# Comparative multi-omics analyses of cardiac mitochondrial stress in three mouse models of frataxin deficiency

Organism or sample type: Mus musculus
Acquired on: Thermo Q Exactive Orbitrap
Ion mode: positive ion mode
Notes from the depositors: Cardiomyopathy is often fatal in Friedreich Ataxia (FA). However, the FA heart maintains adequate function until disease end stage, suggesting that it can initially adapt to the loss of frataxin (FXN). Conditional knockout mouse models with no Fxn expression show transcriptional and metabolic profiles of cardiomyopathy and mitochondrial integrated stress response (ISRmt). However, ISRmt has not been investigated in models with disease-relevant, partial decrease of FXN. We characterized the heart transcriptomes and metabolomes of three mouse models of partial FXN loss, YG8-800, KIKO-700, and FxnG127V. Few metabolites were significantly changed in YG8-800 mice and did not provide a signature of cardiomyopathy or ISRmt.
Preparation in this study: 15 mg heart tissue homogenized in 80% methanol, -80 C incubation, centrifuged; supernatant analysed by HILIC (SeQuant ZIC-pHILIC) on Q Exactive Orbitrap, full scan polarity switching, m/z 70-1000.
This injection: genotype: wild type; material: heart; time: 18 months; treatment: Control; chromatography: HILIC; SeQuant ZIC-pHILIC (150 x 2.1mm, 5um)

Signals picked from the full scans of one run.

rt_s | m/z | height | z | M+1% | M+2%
838 | 637.114 | 3.8e4 | - | - | -
838 | 172.097 | 3.3e4 | - | - | -
838 | 221.149 | 2.8e4 | - | - | -
839 | 223.082 | 4.0e4 | - | - | -
844 | 187.000 | 3.0e5 | - | - | -
844 | 89.071 | 4.4e4 | - | - | -
844 | 556.138 | 3.0e4 | - | - | -
845 | 208.982 | 1.3e5 | - | - | -
845 | 204.027 | 8.2e4 | - | - | -
845 | 854.123 | 3.3e4 | - | - | -
847 | 230.964 | 9.9e4 | - | - | -
847 | 604.104 | 4.7e4 | - | - | -
847 | 328.941 | 4.1e4 | - | - | -
847 | 654.061 | 4.0e4 | - | - | -
848 | 248.076 | 1.2e5 | - | - | -
848 | 127.087 | 6.9e4 | - | - | -
848 | 195.123 | 6.3e4 | - | - | -
848 | 134.071 | 4.7e4 | - | - | -
848 | 120.102 | 4.0e4 | - | - | -
848 | 143.118 | 3.8e4 | - | - | -
848 | 207.639 | 3.5e4 | - | - | -
848 | 140.995 | 3.5e4 | - | - | -
848 | 136.075 | 3.3e4 | - | - | -
849 | 142.948 | 1.9e5 | - | - | -
849 | 149.060 | 6.0e4 | - | - | -
849 | 183.975 | 5.5e4 | - | - | -
851 | 238.038 | 8.5e4 | - | - | -
852 | 164.930 | 6.6e4 | - | - | -
852 | 262.907 | 5.8e4 | - | - | -
852 | 450.018 | 4.7e4 | - | - | -
852 | 188.139 | 4.2e4 | - | - | -
853 | 277.103 | 8.8e4 | - | - | -
853 | 347.229 | 7.1e4 | 1 | 18 | -
853 | 106.086 | 3.1e4 | - | - | -
854 | 133.097 | 4.9e5 | 1 | 5 | -
854 | 590.089 | 1.2e5 | 1 | 22 | -
854 | 330.073 | 4.7e4 | - | - | -
854 | 240.925 | 4.4e4 | - | - | -
856 | 115.087 | 1.8e5 | - | - | -
857 | 116.071 | 4.7e5 | 1 | 7 | -
858 | 689.065 | 2.2e5 | 1 | 20 | -
858 | 711.047 | 5.3e4 | - | - | -
858 | 74.119 | 4.8e4 | - | - | -
861 | 355.019 | 6.9e4 | - | - | -
861 | 161.121 | 3.4e4 | - | - | -
862 | 142.086 | 2.1e5 | - | - | -
862 | 173.128 | 1.7e5 | - | - | -
862 | 183.110 | 5.4e4 | - | - | -
862 | 116.107 | 4.9e4 | - | - | -
862 | 640.045 | 4.7e4 | - | - | -
864 | 130.086 | 3.2e5 | 1 | 7 | 24
864 | 372.216 | 2.5e5 | 1 | 14 | -
864 | 263.087 | 1.0e5 | - | - | -
864 | 98.096 | 6.4e4 | - | - | -
864 | 281.087 | 4.1e4 | - | - | -
864 | 329.038 | 3.4e4 | - | - | -
864 | 162.126 | 3.3e4 | - | - | -
865 | 158.621 | 3.1e5 | - | - | -
865 | 397.102 | 7.2e4 | - | - | -
866 | 313.064 | 3.7e5 | 1 | 10 | -
866 | 134.045 | 1.4e5 | - | - | -
866 | 144.102 | 7.0e4 | - | - | -
866 | 524.152 | 5.6e4 | - | - | -
868 | 113.107 | 1.8e5 | - | - | -
868 | 394.145 | 7.1e4 | - | - | -
870 | 249.071 | 2.6e5 | 1 | 9 | -
870 | 271.053 | 4.7e4 | - | - | -
871 | 537.099 | 1.2e5 | 2 | 34 | -
871 | 212.953 | 3.1e4 | - | - | -
873 | 746.098 | 1.6e5 | 1 | 30 | -
873 | 159.122 | 4.8e4 | - | - | -
873 | 412.004 | 3.0e4 | - | - | -
874 | 168.990 | 3.4e4 | - | - | -
875 | 290.207 | 1.3e5 | 1 | 17 | -
875 | 332.019 | 7.1e4 | - | - | -
875 | 735.074 | 3.2e4 | - | - | -
877 | 390.023 | 3.6e5 | 1 | 9 | -
877 | 385.067 | 3.0e5 | 1 | 11 | -
877 | 509.971 | 3.6e4 | - | - | -
877 | 163.108 | 3.3e4 | - | - | -
878 | 466.013 | 2.2e5 | 1 | 15 | -
878 | 142.939 | 9.1e4 | - | - | -
878 | 183.965 | 7.3e4 | - | - | -
878 | 212.106 | 6.4e4 | - | - | -
878 | 350.030 | 4.6e4 | - | - | -
878 | 811.065 | 4.4e4 | - | - | -
878 | 262.888 | 3.4e4 | - | - | -
879 | 152.056 | 9.5e4 | - | - | -
881 | 344.148 | 5.2e4 | - | - | -
881 | 259.021 | 3.1e4 | - | - | -
882 | 248.076 | 5.8e4 | - | - | -
883 | 360.012 | 9.6e4 | - | - | -
883 | 204.033 | 3.0e4 | - | - | -
884 | 606.084 | 1.1e5 | 1 | 20 | -
884 | 390.079 | 8.7e4 | - | - | -
884 | 487.996 | 5.4e4 | - | - | -
884 | 355.057 | 4.9e4 | - | - | -
886 | 183.975 | 4.4e4 | - | - | -
887 | 142.948 | 1.4e5 | - | - | -
887 | 164.930 | 5.7e4 | - | - | -
